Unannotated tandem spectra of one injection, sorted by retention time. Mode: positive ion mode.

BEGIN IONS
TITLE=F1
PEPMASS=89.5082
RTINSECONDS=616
78.0003 15
82.9976 4
86.0076 3
87.0056 100
88.0051 3
END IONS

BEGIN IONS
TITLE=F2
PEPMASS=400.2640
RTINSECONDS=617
83.0878 11
95.0861 6
109.0998 7
115.9605 15
133.9696 10
151.0218 5
167.9398 5
173.1355 10
176.0126 7
187.1552 7
219.0350 6
283.2642 8
321.3144 6
338.3400 21
339.3463 10
366.9978 24
367.2690 24
367.7691 21
367.9904 7
368.2636 11
376.2742 9
377.0018 12
378.7790 6
378.9929 8
382.2491 9
383.2600 7
398.1944 9
400.2651 100
END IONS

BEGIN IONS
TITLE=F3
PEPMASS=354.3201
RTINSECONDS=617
75.0275 5
77.0063 11
95.0167 8
99.0635 17
101.0444 10
103.0584 5
109.1035 4
113.0816 4
117.0742 21
125.1341 4
129.0746 6
131.0898 17
135.0852 4
137.1350 4
147.0843 14
156.1393 5
165.0923 4
237.0072 7
313.2936 31
314.2905 6
329.1725 6
331.3040 100
332.3033 23
338.3412 10
347.1920 6
348.1942 6
349.3105 6
354.3187 42
END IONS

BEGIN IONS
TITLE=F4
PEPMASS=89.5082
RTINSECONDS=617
78.0005 14
82.9973 4
86.0086 4
87.0055 100
END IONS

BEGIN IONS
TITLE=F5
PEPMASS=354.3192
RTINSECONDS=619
77.0071 15
95.0181 4
95.0860 5
97.1022 6
109.0664 5
113.0763 5
117.0747 6
131.0892 13
132.0922 6
147.0860 7
155.0365 4
267.2631 5
295.2858 8
313.2903 41
314.2966 7
315.2998 4
325.1446 4
329.1800 7
331.2162 4
331.3035 100
332.3064 19
338.3421 6
347.1853 12
349.1290 6
349.3132 10
350.3122 4
350.7110 5
354.3184 34
END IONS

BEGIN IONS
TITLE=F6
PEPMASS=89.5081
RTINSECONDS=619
78.0001 14
82.9977 4
86.0077 5
87.0054 100
88.0054 2
END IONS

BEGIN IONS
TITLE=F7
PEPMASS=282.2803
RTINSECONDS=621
81.0723 20
83.0852 17
88.0764 23
91.0599 18
93.0714 14
95.0867 14
97.1019 21
108.0480 13
123.1182 24
125.1276 15
149.0229 17
153.9837 14
174.9119 14
188.1271 17
195.1590 15
215.9388 14
223.1414 14
227.0472 17
247.2461 16
249.0394 15
249.7890 24
257.1550 14
260.1449 14
263.2403 13
265.2569 25
269.1512 13
277.0543 13
282.2786 100
END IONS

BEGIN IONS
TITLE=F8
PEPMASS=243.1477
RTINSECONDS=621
90.9575 14
101.0993 14
108.0427 14
113.9668 19
115.9790 20
116.9759 32
129.9961 15
132.9703 18
159.9685 100
160.0763 15
160.9649 47
164.9439 18
168.0536 14
177.9815 61
178.9754 37
179.9762 15
187.0793 15
188.9889 16
194.9628 18
196.9774 19
201.0019 18
201.9780 19
202.0245 17
202.9777 24
207.9740 18
221.1513 16
225.9952 15
236.8283 17
END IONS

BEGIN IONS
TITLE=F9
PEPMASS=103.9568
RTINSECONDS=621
86.0625 73
86.1041 82
87.0043 100
100.9448 60
END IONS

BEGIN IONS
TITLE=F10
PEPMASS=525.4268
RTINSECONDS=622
115.9587 6
171.0207 4
194.0449 6
205.8801 5
206.1141 5
244.9576 5
257.0464 4
271.1272 12
298.3463 11
331.3088 7
338.1973 4
348.1864 6
395.2156 5
428.2473 5
437.2005 4
483.0895 10
486.7065 5
507.4149 42
508.4192 14
509.3939 17
510.4075 5
522.3123 7
522.5230 10
522.5967 100
523.2897 6
523.4048 11
523.6028 26
525.4214 61
END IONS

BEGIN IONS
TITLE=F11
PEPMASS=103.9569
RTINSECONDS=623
82.9975 88
87.0051 86
91.0015 54
91.9983 72
93.0016 100
100.0045 30
101.0062 100
102.0070 90
END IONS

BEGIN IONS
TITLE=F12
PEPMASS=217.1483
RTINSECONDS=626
83.0871 21
98.9520 13
108.9562 12
113.9654 50
116.9866 12
128.9634 11
130.9645 25
131.9723 19
133.9279 100
148.9355 12
149.0765 13
151.9393 73
153.9408 13
154.9913 37
159.9782 11
166.9874 13
169.9489 22
173.9971 17
174.9479 13
176.0906 13
176.9555 17
179.0457 12
188.9285 12
194.9409 14
206.1427 35
210.9712 28
212.9503 17
215.1475 21
END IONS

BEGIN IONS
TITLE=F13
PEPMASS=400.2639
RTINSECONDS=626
112.1246 6
115.9623 18
131.0833 8
137.0933 5
163.9965 5
240.9479 5
246.0927 6
261.0126 5
272.1292 7
335.9853 7
338.3377 34
339.3465 10
340.8295 5
349.3195 6
357.1518 9
366.9953 9
367.2666 13
367.7739 17
368.2731 10
376.1631 6
376.2812 7
377.0053 5
377.2793 6
377.9989 6
378.7786 5
382.2469 7
383.2591 8
400.2625 100
END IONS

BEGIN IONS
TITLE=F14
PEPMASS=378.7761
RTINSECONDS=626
83.0511 32
111.0831 26
115.9675 29
123.1168 30
158.9739 26
160.9884 26
166.9467 43
193.1686 27
219.9419 28
220.9751 27
229.1898 30
246.1509 32
274.9790 30
302.9205 30
310.8813 28
325.1303 27
331.3044 47
333.0855 29
338.3510 62
340.3517 66
352.1899 30
355.1920 40
367.2713 100
367.7573 97
368.8508 35
371.1859 32
375.1719 65
376.3521 36
END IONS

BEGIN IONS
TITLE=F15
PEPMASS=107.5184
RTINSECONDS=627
77.0015 20
78.0008 11
79.9444 8
82.0002 8
84.0163 8
86.0073 100
87.0065 87
90.9072 7
90.9503 6
95.0147 31
96.0106 49
97.9511 24
98.0121 8
99.9484 7
END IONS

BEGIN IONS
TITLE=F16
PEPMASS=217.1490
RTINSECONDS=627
89.9656 21
108.9597 38
109.1063 14
113.9643 26
118.9390 11
126.9682 16
130.9251 16
131.9735 13
132.9690 12
133.9277 100
148.9335 18
148.9774 11
150.9684 12
151.9382 62
158.9312 22
164.9883 16
166.9466 38
174.9570 12
175.0977 13
184.9583 18
187.9981 11
192.9698 18
194.9725 21
197.1351 12
198.0223 19
204.0072 13
206.1234 12
210.9710 13
END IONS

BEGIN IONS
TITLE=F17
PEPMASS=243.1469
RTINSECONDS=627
111.0833 15
114.9589 26
115.9802 100
116.9741 19
121.0989 13
126.9669 17
135.9652 15
141.9694 23
148.9756 16
149.0097 24
149.9871 16
156.9945 15
157.0174 19
159.9693 59
160.9649 20
163.1471 14
177.9789 62
178.9781 60
191.0008 14
196.9769 24
198.0093 14
200.9903 28
204.1290 20
204.9574 15
220.9917 17
221.8659 18
227.0404 16
235.0071 18
END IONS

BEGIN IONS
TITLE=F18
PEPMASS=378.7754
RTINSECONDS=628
99.0830 30
113.0666 32
115.9586 25
131.0850 27
142.0060 23
149.0268 36
156.1358 27
166.9486 49
191.0697 24
262.2333 27
287.0173 38
294.9790 27
309.2434 36
313.1629 27
315.0897 23
330.6878 28
331.3005 24
339.3494 32
340.3589 38
355.1887 60
356.3882 35
356.9966 38
367.2679 100
367.7675 60
368.2652 34
376.2696 35
376.3274 26
377.1828 25
END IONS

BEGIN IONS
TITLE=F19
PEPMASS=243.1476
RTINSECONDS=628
81.0711 17
111.1155 15
115.9815 66
131.9736 19
132.9639 15
133.9893 21
134.0740 19
148.0166 17
148.9783 22
156.9957 17
159.9715 37
160.9556 22
162.9443 29
166.9921 17
177.1643 14
177.9806 100
178.9254 16
178.9705 54
181.9992 18
185.9888 14
196.9687 36
197.1300 15
200.9961 30
201.9783 38
208.8834 18
210.1297 19
212.1546 16
219.1005 21
END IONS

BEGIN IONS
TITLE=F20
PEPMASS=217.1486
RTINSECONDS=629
84.0901 12
110.1081 18
111.9700 18
113.9650 54
115.9430 10
128.9623 11
131.9749 39
133.9291 100
135.9279 29
151.9380 64
154.9901 31
155.9785 11
159.9713 13
160.9934 15
166.9455 35
166.9866 31
174.9555 71
176.9651 27
182.0030 11
192.9615 22
194.9686 12
195.9690 14
200.0426 12
206.1444 36
207.9758 17
210.9690 11
211.0068 13
217.1504 12
END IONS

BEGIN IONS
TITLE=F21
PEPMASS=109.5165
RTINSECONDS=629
77.0026 2
78.0001 20
82.9974 6
86.0078 6
87.0053 100
88.0055 2
95.0126 5
96.0105 51
97.0095 2
99.0142 6
105.0158 5
END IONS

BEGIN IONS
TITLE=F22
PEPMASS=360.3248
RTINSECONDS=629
81.0718 19
85.1041 11
93.0745 13
112.9718 12
113.0588 18
114.0609 10
133.9700 14
137.0981 11
147.0756 10
149.0241 15
166.9814 10
167.1040 11
170.9931 14
206.0183 14
224.0862 13
225.2254 11
245.9885 13
250.9449 10
253.1432 10
265.0536 10
277.9939 12
287.0515 12
294.9446 11
298.8715 12
307.0571 10
307.2316 11
336.9335 11
360.3235 100
END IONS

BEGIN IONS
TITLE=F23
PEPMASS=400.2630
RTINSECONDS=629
97.1043 9
115.9624 16
133.9718 17
151.9824 8
166.9491 7
173.1330 13
331.3053 8
338.3420 32
338.3756 7
339.3457 20
340.3551 10
346.9916 8
348.1894 8
356.9989 12
366.9966 22
367.2700 62
367.7679 33
368.2674 20
368.7637 8
375.1612 9
376.2788 7
377.0050 10
377.2701 9
378.0038 10
378.8037 7
382.2535 10
391.8354 7
400.2622 100
END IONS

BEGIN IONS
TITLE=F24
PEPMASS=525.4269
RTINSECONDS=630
121.0150 8
123.0412 5
166.9484 6
171.0387 8
197.0547 6
197.0813 5
259.0209 6
271.1324 13
309.1555 5
312.1762 8
331.3051 9
349.1732 6
410.2806 7
439.3141 5
465.0715 8
483.0886 10
507.4182 60
508.4222 16
509.3910 12
510.4116 9
522.2985 10
522.5977 68
523.3439 7
523.4147 14
523.6004 57
523.7163 6
523.9048 7
525.4265 100
END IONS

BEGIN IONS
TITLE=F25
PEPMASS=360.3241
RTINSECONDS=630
81.0698 11
95.0869 11
109.1053 14
113.9650 10
125.0964 11
137.0999 15
142.0972 11
149.0237 14
177.0931 11
183.0333 12
187.0462 10
196.9736 18
206.8511 11
207.0289 10
226.9722 11
267.2751 18
282.8840 11
288.8821 11
295.0990 11
309.1141 12
313.2092 22
319.0893 10
321.9329 10
329.1170 13
336.9056 13
341.3037 15
342.3040 23
360.3225 100
END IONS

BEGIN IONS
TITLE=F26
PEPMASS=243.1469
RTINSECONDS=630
77.0068 30
85.1005 16
113.9626 31
114.9565 25
115.9791 38
117.9570 16
130.9219 18
142.9532 17
159.9691 58
160.9623 100
162.9494 19
166.9461 18
166.9838 16
177.9787 43
178.9787 50
180.9594 32
183.1027 16
193.9642 17
197.9545 18
200.0052 24
202.1334 17
202.9760 38
204.0776 22
209.0928 17
218.9939 18
222.1608 25
226.1758 22
226.8934 17
END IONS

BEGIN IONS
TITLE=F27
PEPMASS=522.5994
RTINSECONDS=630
115.9613 4
151.1174 4
186.9527 4
210.1198 3
224.9167 4
249.9655 4
255.0331 5
256.0168 4
271.1319 6
284.2679 4
331.3027 5
331.7977 3
332.3282 4
338.3466 4
367.2639 6
368.2713 5
374.8900 4
429.2381 4
475.3584 4
483.2899 6
484.2192 5
489.3838 4
507.4166 28
508.4244 5
509.3907 8
515.8915 5
519.3917 4
522.5974 100
END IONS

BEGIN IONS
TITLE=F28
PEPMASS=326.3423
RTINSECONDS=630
123.0825 4
172.8617 5
190.8720 7
194.8919 4
196.9943 4
208.8842 6
218.8695 5
223.0577 5
226.8956 7
237.9712 4
241.1291 4
241.2496 4
246.8226 5
246.8627 4
272.8958 4
279.0999 8
279.8908 6
281.8545 5
282.8855 13
283.1727 12
284.0981 4
284.1766 5
284.2946 5
285.2459 4
285.2979 4
292.6819 5
305.9019 6
326.3415 100
END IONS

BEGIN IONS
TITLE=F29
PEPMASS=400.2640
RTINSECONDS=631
115.9590 9
137.0058 9
159.9403 6
170.1534 6
173.1347 13
178.9280 7
214.9674 6
246.0876 7
303.3010 6
326.9989 6
331.3114 6
338.3407 34
339.3479 11
353.9586 6
357.1382 7
358.4041 7
367.0014 12
367.2693 37
367.7720 44
368.2675 13
371.0907 6
375.1648 12
376.2789 9
376.7481 6
377.9887 8
379.2702 8
382.2456 8
400.2642 100
END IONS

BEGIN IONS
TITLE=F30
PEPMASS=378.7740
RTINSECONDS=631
95.0879 33
97.0646 48
110.9529 33
133.0311 34
145.8778 37
149.1364 34
173.1284 33
215.0118 41
242.9551 41
260.9572 46
272.8970 34
306.1808 44
307.8941 37
335.1512 35
336.9979 41
340.1956 34
340.3573 39
340.3914 70
348.2546 39
349.1053 38
353.8742 36
355.1883 47
361.3283 38
366.9954 43
367.2734 84
367.7760 100
373.2052 49
377.1884 42
END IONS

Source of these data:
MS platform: maXis 4G
Run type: blank
Project: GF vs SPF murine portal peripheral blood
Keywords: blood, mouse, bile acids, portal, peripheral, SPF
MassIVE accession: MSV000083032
